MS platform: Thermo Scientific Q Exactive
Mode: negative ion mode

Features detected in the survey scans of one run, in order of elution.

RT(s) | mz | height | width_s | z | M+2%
928 | 649.009 | 3.8e5 | 7 | - | -
928 | 563.012 | 3.0e5 | 4 | - | -
928 | 710.480 | 3.0e5 | 5 | - | -
928 | 554.014 | 2.6e5 | 3 | - | -
928 | 792.482 | 2.6e5 | 5 | - | -
928 | 874.485 | 2.2e5 | 6 | - | -
928 | 914.983 | 3.6e5 | 4 | - | -
928 | 699.000 | 3.3e5 | 8 | - | -
928 | 956.489 | 2.0e5 | 4 | - | -
928 | 595.492 | 1.5e5 | 4 | - | -
928 | 927.968 | 1.4e5 | 10 | - | -
929 | 238.994 | 2.1e5 | 14 | - | -
929 | 822.981 | 2.0e5 | 6 | - | -
929 | 676.992 | 1.8e5 | 6 | - | -
929 | 845.967 | 1.2e5 | 5 | - | -
929 | 553.988 | 4.1e5 | 6 | - | -
929 | 740.978 | 2.5e5 | 8 | - | -
929 | 833.484 | 2.1e5 | 4 | 2 | -
929 | 224.999 | 2.0e5 | 10 | - | -
929 | 803.960 | 1.5e5 | 4 | 2 | -
929 | 751.981 | 1.5e5 | 3 | - | -
929 | 813.015 | 1.3e5 | 9 | - | -
929 | 118.041 | 1.2e5 | 4 | - | -
929 | 836.976 | 1.2e5 | 4 | - | -
929 | 263.148 | 9.0e4 | 6 | - | -
929 | 770.974 | 5.0e4 | 3 | - | -
930 | 729.975 | 2.2e5 | 4 | - | -
930 | 967.965 | 1.7e5 | 6 | - | -
930 | 688.973 | 1.6e5 | 3 | - | -
930 | 344.812 | 1.5e5 | 7 | - | -
930 | 198.975 | 1.2e5 | 8 | - | -
930 | 672.970 | 6.5e4 | 5 | - | -
930 | 886.466 | 4.4e4 | 3 | - | -
931 | 658.975 | 3.7e5 | 7 | - | -
931 | 635.990 | 2.5e5 | 6 | 2 | -
931 | 904.984 | 1.6e5 | 4 | - | -
931 | 412.991 | 1.5e5 | 4 | - | -
931 | 186.038 | 1.4e5 | 6 | - | -
931 | 754.972 | 1.1e5 | 4 | - | -
931 | 318.068 | 1.0e5 | 7 | - | -
931 | 669.979 | 1.0e5 | 4 | - | -
931 | 98.975 | 9.8e4 | 4 | - | -
931 | 292.003 | 6.3e4 | 5 | - | -
931 | 554.005 | 5.1e4 | 4 | - | -
931 | 512.986 | 2.7e5 | 7 | - | -
931 | 472.003 | 2.2e5 | 7 | - | -
931 | 885.963 | 2.2e5 | 3 | - | -
931 | 554.489 | 1.2e5 | 5 | - | -
931 | 262.877 | 9.6e4 | 9 | - | -
931 | 141.236 | 5.6e4 | 5 | - | -
932 | 307.997 | 4.2e5 | 10 | - | -
932 | 598.954 | 3.5e5 | 7 | - | -
932 | 545.972 | 2.9e5 | 5 | 2 | -
932 | 470.024 | 2.3e5 | 3 | - | -
932 | 565.968 | 1.9e5 | 6 | - | -
932 | 360.989 | 1.8e5 | 6 | - | -
932 | 802.952 | 1.7e5 | 5 | - | -
932 | 647.971 | 1.7e5 | 6 | - | -
932 | 721.958 | 1.6e5 | 3 | - | -
932 | 639.955 | 1.6e5 | 5 | - | -
932 | 142.012 | 1.5e5 | 5 | - | -
932 | 345.220 | 1.4e5 | 5 | - | -
932 | 494.969 | 1.4e5 | 3 | - | -
932 | 141.195 | 1.3e5 | 6 | - | -
932 | 375.178 | 1.2e5 | 6 | - | -
932 | 763.963 | 1.1e5 | 3 | - | -
932 | 508.963 | 1.0e5 | 3 | - | -
932 | 203.032 | 9.9e4 | 4 | - | -
932 | 884.955 | 9.4e4 | 10 | - | -
932 | 483.965 | 5.9e4 | 6 | - | -
932 | 97.026 | 4.6e4 | 10 | - | -
932 | 412.966 | 4.6e4 | 4 | - | -
932 | 201.020 | 2.6e5 | 4 | - | -
932 | 504.970 | 2.5e5 | 7 | - | -
932 | 114.936 | 1.8e5 | 4 | - | -
932 | 352.213 | 1.4e5 | 5 | - | -
932 | 181.086 | 1.3e5 | 7 | - | -
932 | 576.972 | 1.2e5 | 7 | - | -
932 | 99.037 | 1.2e5 | 11 | - | -
932 | 263.148 | 1.1e5 | 6 | - | -
932 | 442.992 | 1.1e5 | 6 | - | -
932 | 343.001 | 1.0e5 | 8 | - | -
932 | 141.063 | 5.4e4 | 7 | - | -
932 | 140.945 | 4.1e4 | 6 | - | -
933 | 180.037 | 4.0e5 | 5 | - | -
933 | 236.065 | 2.4e5 | 8 | - | -
933 | 197.048 | 2.4e5 | 5 | - | -
933 | 100.010 | 2.0e5 | 14 | - | -
933 | 76.970 | 1.3e5 | 10 | - | -
933 | 463.969 | 1.2e5 | 2 | - | -
933 | 215.015 | 9.7e4 | 5 | - | -
933 | 117.001 | 9.5e4 | 3 | - | -
933 | 101.006 | 9.3e4 | 4 | - | -
933 | 786.921 | 7.3e4 | 5 | - | -
933 | 330.999 | 7.0e4 | 4 | - | -
933 | 136.052 | 5.5e4 | 6 | - | -
933 | 120.016 | 4.3e5 | 5 | 1 | -
933 | 200.054 | 2.0e5 | 6 | - | -
933 | 185.076 | 1.9e5 | 5 | - | -
933 | 137.027 | 1.6e5 | 7 | - | -
933 | 638.946 | 1.4e5 | 8 | - | -
933 | 265.074 | 1.3e5 | 5 | - | -
933 | 720.950 | 1.1e5 | 6 | - | -
933 | 136.991 | 9.3e4 | 3 | - | -
933 | 101.010 | 6.9e4 | 6 | - | -
933 | 221.155 | 6.9e4 | 4 | - | -
933 | 138.987 | 6.0e4 | 6 | - | -
933 | 365.031 | 4.9e4 | 12 | - | -
934 | 434.948 | 1.9e5 | 14 | - | -
934 | 183.013 | 1.4e5 | 14 | - | -
934 | 235.181 | 1.2e5 | 6 | - | -
934 | 180.932 | 1.1e5 | 10 | - | -
934 | 98.975 | 1.1e5 | 10 | - | -
934 | 227.004 | 1.1e5 | 5 | - | -
934 | 278.986 | 9.1e4 | 10 | - | -
934 | 267.090 | 8.8e4 | 7 | - | -
934 | 451.983 | 8.5e4 | 3 | - | -
934 | 258.047 | 6.4e4 | 6 | - | -
934 | 200.023 | 6.2e4 | 9 | - | -
934 | 425.004 | 5.8e4 | 4 | - | -
934 | 245.097 | 5.5e4 | 3 | - | -
934 | 140.953 | 5.3e4 | 5 | - | -
934 | 93.046 | 5.2e4 | 3 | - | -
934 | 196.994 | 4.2e5 | 6 | - | -
934 | 166.983 | 3.6e5 | 8 | - | -
934 | 305.191 | 2.4e5 | 4 | - | -
934 | 516.951 | 2.3e5 | 8 | - | -
934 | 104.035 | 1.9e5 | 4 | - | -
934 | 140.992 | 1.9e5 | 9 | - | -
934 | 118.051 | 1.8e5 | 25 | - | -
934 | 387.266 | 1.1e5 | 4 | - | -
934 | 381.009 | 9.8e4 | 14 | - | -
934 | 74.023 | 7.5e4 | 53 | - | -
934 | 463.012 | 7.0e4 | 7 | - | -
934 | 389.291 | 6.3e4 | 27 | - | -
934 | 556.943 | 6.1e4 | 9 | - | -
934 | 618.951 | 5.2e4 | 3 | - | -
935 | 83.025 | 3.4e5 | 5 | - | -
935 | 147.946 | 1.8e5 | 18 | - | -
935 | 257.015 | 4.6e4 | 4 | - | -
936 | 116.934 | 2.4e5 | 3 | - | -
936 | 140.999 | 2.1e5 | 3 | - | -
936 | 247.984 | 2.1e5 | 12 | 1 | -
936 | 369.980 | 8.1e4 | 8 | - | -
936 | 149.944 | 7.9e4 | 16 | - | -
936 | 131.090 | 6.9e4 | 106 | - | -
936 | 141.235 | 6.3e4 | 5 | - | -
936 | 622.915 | 5.8e4 | 5 | - | -
936 | 168.066 | 4.6e4 | 5 | - | -
936 | 103.956 | 4.6e4 | 6 | - | -
936 | 141.036 | 3.5e5 | 3 | - | -
936 | 141.000 | 2.3e5 | 6 | - | -
936 | 258.986 | 1.4e5 | 15 | - | -
936 | 313.171 | 6.2e4 | 6 | - | -
936 | 135.945 | 5.9e4 | 4 | - | -
936 | 426.961 | 5.8e4 | 5 | - | -
936 | 234.150 | 5.6e4 | 3 | - | -
937 | 154.947 | 2.3e5 | 9 | - | -
937 | 233.154 | 5.6e4 | 5 | - | -
937 | 178.983 | 4.5e4 | 5 | - | -
937 | 113.024 | 4.1e4 | 3 | - | -
937 | 101.981 | 2.3e5 | 3 | - | -
937 | 355.977 | 9.0e4 | 2 | - | -
937 | 162.939 | 6.1e4 | 6 | - | -
937 | 149.024 | 5.7e4 | 31 | - | -
937 | 320.047 | 4.4e4 | 2 | - | -
937 | 77.015 | 4.1e4 | 7 | - | -
938 | 116.934 | 3.2e5 | 2 | - | -
938 | 260.998 | 2.1e5 | 24 | - | -
938 | 352.945 | 2.0e5 | 17 | - | -
938 | 278.000 | 1.9e5 | 4 | - | -
938 | 235.953 | 1.6e5 | 7 | - | -
938 | 148.970 | 1.3e5 | 7 | - | -
938 | 232.979 | 1.2e5 | 7 | - | -
938 | 313.931 | 9.8e4 | 3 | - | -
938 | 158.989 | 8.0e4 | 42 | - | -
938 | 147.962 | 6.5e4 | 7 | - | -
938 | 344.958 | 6.4e4 | 10 | - | -
938 | 293.999 | 5.5e4 | 7 | - | -
938 | 103.022 | 5.3e4 | 45 | - | -
938 | 256.236 | 4.8e4 | 7 | - | -
938 | 224.165 | 3.8e5 | 9 | 1 | -
938 | 101.981 | 3.2e5 | 4 | - | -
938 | 104.035 | 1.3e5 | 4 | - | -
938 | 181.087 | 7.8e4 | 3 | - | -
938 | 262.955 | 6.2e4 | 12 | - | -
938 | 140.009 | 5.3e4 | 5 | - | -
938 | 287.977 | 4.8e4 | 10 | - | -
938 | 474.940 | 4.6e4 | 13 | - | -
938 | 211.882 | 4.0e4 | 3 | - | -
939 | 132.923 | 8.8e4 | 11 | - | -
939 | 239.039 | 7.3e4 | 7 | - | -
939 | 123.048 | 6.3e4 | 54 | - | -
939 | 157.994 | 5.8e4 | 4 | - | -
939 | 130.060 | 4.3e4 | 6 | - | -
940 | 83.025 | 4.4e5 | 5 | - | -
940 | 99.038 | 9.4e4 | 5 | - | -
940 | 135.971 | 8.4e4 | 8 | - | -
940 | 352.006 | 4.3e4 | 5 | - | -
940 | 76.970 | 1.3e5 | 18 | - | -
940 | 85.029 | 8.6e4 | 61 | - | -
940 | 237.953 | 4.9e4 | 5 | - | -
941 | 115.040 | 3.2e5 | 19 | - | -
941 | 117.928 | 3.1e5 | 8 | 1 | -
941 | 270.942 | 1.9e5 | 43 | - | -
941 | 99.926 | 1.6e5 | 3 | - | -
941 | 299.006 | 1.4e5 | 32 | - | -
941 | 104.035 | 1.4e5 | 5 | - | -
941 | 115.920 | 1.2e5 | 11 | - | -
941 | 96.976 | 1.2e5 | 81 | - | -
941 | 98.975 | 9.3e4 | 5 | - | -
941 | 195.905 | 8.1e4 | 6 | - | -
941 | 176.044 | 4.8e4 | 18 | - | -
941 | 159.939 | 1.1e5 | 4 | - | -
942 | 160.935 | 1.5e5 | 7 | - | -
942 | 223.124 | 1.4e5 | 3 | - | -
942 | 114.934 | 1.2e5 | 12 | - | -
942 | 118.927 | 6.1e4 | 11 | - | -
942 | 174.934 | 4.9e4 | 13 | - | -
942 | 162.960 | 1.1e5 | 45 | - | -
942 | 130.060 | 4.8e4 | 6 | - | -
942 | 458.909 | 4.7e4 | 25 | - | -
944 | 183.069 | 5.5e4 | 46 | - | -
944 | 134.973 | 5.1e4 | 25 | - | -
944 | 85.999 | 2.3e5 | 15 | - | -
944 | 101.061 | 1.9e5 | 11 | - | -
944 | 100.985 | 1.4e5 | 34 | - | -
944 | 180.931 | 4.4e4 | 9 | - | -
945 | 77.015 | 4.0e4 | 3 | - | -
945 | 143.991 | 4.0e5 | 10 | - | -
945 | 99.038 | 8.0e4 | 9 | - | -
946 | 186.103 | 1.1e5 | 30 | - | -
946 | 219.175 | 4.6e4 | 8 | - | -
947 | 188.939 | 6.0e4 | 38 | - | -
948 | 125.899 | 2.2e5 | 59 | - | -
948 | 127.897 | 1.0e5 | 60 | - | -
948 | 283.264 | 9.6e4 | 38 | - | -
949 | 144.975 | 1.0e5 | 26 | - | -
950 | 140.965 | 2.0e5 | 3 | - | -
950 | 392.938 | 5.0e4 | 23 | - | -
951 | 125.900 | 3.0e5 | 58 | - | -
951 | 188.905 | 6.2e4 | 38 | - | -
951 | 141.041 | 5.9e4 | 9 | - | -
951 | 77.015 | 4.6e4 | 7 | - | -
951 | 113.024 | 4.1e4 | 8 | - | -
952 | 140.997 | 8.5e4 | 4 | - | -
952 | 140.993 | 5.4e4 | 11 | - | -
952 | 256.995 | 4.6e4 | 47 | - | -
953 | 310.935 | 9.5e4 | 48 | - | -
953 | 376.906 | 5.7e4 | 34 | - | -
953 | 141.966 | 5.7e4 | 11 | - | -
954 | 400.867 | 4.0e4 | 36 | - | -
954 | 365.051 | 8.1e4 | 86 | 1 | -
955 | 143.991 | 3.0e5 | 4 | - | -
955 | 255.233 | 1.8e5 | 158 | - | -
956 | 77.015 | 4.7e4 | 5 | - | -
957 | 141.004 | 1.2e5 | 3 | - | -
957 | 145.970 | 7.3e4 | 72 | - | -
957 | 196.073 | 4.9e4 | 53 | - | -
957 | 98.975 | 4.3e4 | 9 | - | -
958 | 141.041 | 4.6e4 | 10 | - | -
959 | 143.991 | 3.0e5 | 65 | - | -
959 | 211.882 | 6.3e4 | 27 | - | -
959 | 146.909 | 4.7e4 | 13 | - | -
961 | 294.903 | 5.7e4 | 37 | - | -
962 | 147.023 | 5.8e4 | 6 | - | -
963 | 77.015 | 4.9e4 | 6 | - | -
963 | 141.000 | 4.5e4 | 5 | - | -
965 | 140.998 | 4.7e4 | 8 | - | -
965 | 217.836 | 7.6e4 | 37 | - | -
966 | 334.896 | 5.0e4 | 37 | - | -
968 | 147.022 | 6.0e4 | 8 | - | -
969 | 228.931 | 8.5e4 | 48 | - | -
969 | 162.893 | 4.6e4 | 44 | - | -
971 | 116.972 | 5.4e4 | 10 | - | -
971 | 146.909 | 4.9e4 | 6 | - | -
971 | 271.998 | 1.1e5 | 109 | - | -
972 | 147.022 | 6.0e4 | 7 | - | -
973 | 96.960 | 8.9e4 | 52 | - | -
974 | 215.837 | 1.5e5 | 47 | - | -
974 | 195.905 | 1.0e5 | 16 | - | -
975 | 141.070 | 3.9e5 | 4 | - | -
975 | 136.892 | 1.7e5 | 30 | - | -
975 | 272.883 | 7.5e4 | 18 | - | -
975 | 147.023 | 5.1e4 | 5 | - | -
976 | 135.895 | 6.2e4 | 22 | - | -
976 | 155.065 | 5.9e4 | 10 | - | -
978 | 98.972 | 1.5e5 | 22 | - | -
979 | 140.963 | 3.8e5 | 8 | 1 | -
981 | 116.972 | 4.3e4 | 25 | - | -
981 | 241.012 | 4.7e4 | 42 | - | -
982 | 270.003 | 2.9e5 | 111 | - | -
986 | 155.065 | 7.2e4 | 15 | - | -
988 | 239.039 | 1.7e5 | 23 | - | -
991 | 140.963 | 2.3e5 | 6 | - | -
993 | 141.070 | 2.2e5 | 4 | - | -
996 | 155.065 | 6.4e4 | 6 | - | -
997 | 141.070 | 2.1e5 | 9 | - | -
1000 | 140.963 | 2.0e5 | 6 | - | -
1004 | 146.909 | 5.5e4 | 18 | - | -
1006 | 155.065 | 5.9e4 | 7 | - | -
1008 | 141.070 | 1.8e5 | 5 | 1 | -
1008 | 147.022 | 5.9e4 | 7 | - | -
1008 | 282.957 | 4.6e4 | 51 | - | -
1010 | 211.882 | 5.0e4 | 42 | - | -
1011 | 140.964 | 1.6e5 | 9 | - | -
1011 | 148.970 | 6.4e4 | 77 | - | -
1011 | 155.065 | 6.4e4 | 5 | - | -
1014 | 147.023 | 5.7e4 | 6 | - | -
1015 | 140.963 | 1.6e5 | 6 | - | -
1018 | 141.070 | 1.5e5 | 5 | - | -
1018 | 155.063 | 4.0e4 | 14 | - | -
1018 | 155.065 | 5.9e4 | 7 | - | -
1018 | 147.022 | 5.9e4 | 6 | - | -
1021 | 155.065 | 5.7e4 | 11 | - | -
1022 | 140.963 | 1.4e5 | 11 | - | -
1022 | 146.908 | 5.7e4 | 26 | - | -
1022 | 260.975 | 4.2e4 | 49 | - | -
1022 | 154.940 | 4.2e4 | 9 | - | -
1024 | 104.035 | 4.7e4 | 6 | - | -
1025 | 141.070 | 1.3e5 | 7 | 1 | -
1025 | 147.023 | 5.6e4 | 6 | - | -
1029 | 147.023 | 4.7e4 | 3 | - | -
1032 | 147.022 | 5.4e4 | 5 | - | -
1034 | 140.963 | 1.3e5 | 8 | - | -
1034 | 155.065 | 5.5e4 | 8 | - | -
1034 | 146.909 | 5.2e4 | 5 | - | -
1037 | 155.063 | 4.3e4 | 11 | - | -
1041 | 140.964 | 1.1e5 | 3 | - | -
1043 | 155.065 | 5.0e4 | 4 | - | -
1046 | 154.940 | 4.8e4 | 17 | - | -
1047 | 156.998 | 1.3e5 | 75 | - | -
1047 | 195.086 | 8.1e4 | 37 | - | -
1047 | 104.035 | 4.6e4 | 7 | - | -
1048 | 255.107 | 2.6e5 | 36 | 1 | -
1048 | 258.082 | 1.1e5 | 31 | - | -
1049 | 173.032 | 8.1e4 | 4 | - | -
1049 | 154.941 | 4.3e4 | 5 | - | -
1049 | 145.042 | 7.7e4 | 3 | - | -
1049 | 178.059 | 4.3e4 | 37 | - | -
1050 | 173.177 | 8.9e4 | 6 | - | -
1051 | 76.970 | 1.8e5 | 98 | - | -
1052 | 155.065 | 8.2e4 | 9 | - | -
1052 | 187.128 | 6.9e4 | 25 | - | -
1052 | 145.153 | 1.2e5 | 5 | - | -
1052 | 141.070 | 1.0e5 | 5 | - | -
1052 | 173.176 | 8.0e4 | 5 | - | -
1052 | 248.072 | 4.5e4 | 57 | - | -
1053 | 174.101 | 1.2e5 | 33 | - | -
1054 | 196.994 | 2.1e5 | 86 | - | -
1054 | 156.078 | 1.9e5 | 35 | - | -
1054 | 347.216 | 4.6e4 | 24 | - | -
1055 | 145.042 | 1.7e5 | 6 | - | -
1056 | 141.071 | 9.0e4 | 4 | - | -
1057 | 145.154 | 1.8e5 | 6 | - | -
1057 | 369.198 | 5.8e4 | 25 | - | -
1057 | 141.070 | 9.6e4 | 3 | - | -
1058 | 227.101 | 3.0e5 | 34 | - | -
1058 | 104.035 | 4.5e4 | 13 | - | -
1059 | 241.086 | 8.8e4 | 33 | - | -
1059 | 173.032 | 8.7e4 | 9 | - | -
1059 | 140.964 | 9.8e4 | 12 | - | -
1059 | 146.909 | 4.1e4 | 11 | - | -
1060 | 145.043 | 1.8e5 | 8 | 1 | -
1060 | 145.042 | 1.8e5 | 4 | 1 | -
1060 | 131.035 | 6.9e4 | 5 | - | -
1060 | 154.940 | 4.6e4 | 6 | - | -
1061 | 320.047 | 1.5e5 | 75 | - | -
1062 | 217.057 | 1.1e5 | 38 | - | -
1062 | 146.095 | 1.1e5 | 30 | - | -
1062 | 185.090 | 4.8e4 | 30 | - | -
1062 | 230.075 | 1.4e5 | 30 | 1 | -
1062 | 141.070 | 9.5e4 | 4 | - | -
1062 | 173.177 | 9.4e4 | 11 | - | -
1062 | 341.192 | 7.4e4 | 26 | 1 | -
1062 | 147.022 | 4.2e4 | 21 | - | -
1062 | 299.095 | 4.1e4 | 35 | - | -
1063 | 293.063 | 6.9e4 | 55 | - | -
1063 | 131.035 | 5.2e4 | 3 | - | -
1064 | 319.063 | 6.7e4 | 39 | - | -
1064 | 236.100 | 6.4e4 | 33 | - | -
1064 | 271.081 | 5.8e4 | 70 | - | -
1064 | 398.123 | 4.3e4 | 48 | - | -
1064 | 155.065 | 6.4e4 | 4 | - | -
1065 | 140.963 | 6.8e4 | 5 | - | -
1067 | 173.177 | 7.2e4 | 5 | - | -
1067 | 104.035 | 4.1e4 | 10 | - | -
1068 | 76.970 | 1.7e5 | 44 | - | -
1069 | 145.042 | 1.6e5 | 4 | - | -
1069 | 154.940 | 4.4e4 | 5 | - | -
1070 | 145.154 | 1.5e5 | 14 | - | -
1072 | 141.070 | 8.9e4 | 13 | - | -
1074 | 173.032 | 5.9e4 | 5 | - | -
1075 | 140.964 | 7.9e4 | 6 | - | -
1075 | 141.071 | 7.1e4 | 6 | - | -
1075 | 173.177 | 5.0e4 | 3 | - | -
1077 | 265.057 | 7.9e4 | 61 | - | -
1081 | 155.065 | 4.3e4 | 11 | - | -
1083 | 145.042 | 9.6e4 | 9 | - | -
1084 | 145.154 | 9.1e4 | 6 | - | -
